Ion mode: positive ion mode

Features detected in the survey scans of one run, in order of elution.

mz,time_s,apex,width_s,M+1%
309.169,19,1.1e4,2,-
188.175,19,5.5e3,2,-
404.995,19,3.5e4,2,15
589.227,19,3.5e4,1,-
169.094,19,3.3e4,1,-
489.124,19,3.3e4,1,-
521.074,19,2.8e4,1,-
321.033,19,1.5e4,1,-
391.115,20,3.5e4,1,-
427.155,20,3.1e4,1,-
420.972,20,2.9e4,1,-
189.159,20,2.8e4,2,-
327.052,20,2.6e4,1,-
200.042,20,2.4e4,2,-
361.000,20,2.4e4,1,-
527.089,20,1.9e4,1,-
468.067,20,1.6e4,1,-
178.058,20,1.6e4,2,-
436.944,20,1.4e4,2,-
511.118,20,1.1e4,1,-
540.971,20,9.3e3,1,-
290.850,20,3.4e4,1,-
526.927,20,3.1e4,1,-
387.008,20,2.7e4,1,-
462.865,20,2.3e4,1,-
610.891,20,2.2e4,1,-
306.987,20,2.0e4,1,-
376.974,20,2.0e4,1,-
367.965,20,1.7e4,1,-
487.109,20,1.7e4,1,-
471.135,20,1.5e4,1,-
371.033,20,1.3e4,1,-
646.930,20,1.3e4,2,-
124.922,20,1.2e4,1,-
403.147,20,1.0e4,1,-
419.122,20,9.6e3,1,-
260.899,20,9.1e3,1,-
503.084,20,8.8e3,1,-
293.011,20,5.1e3,2,-
196.048,20,1.6e4,2,-
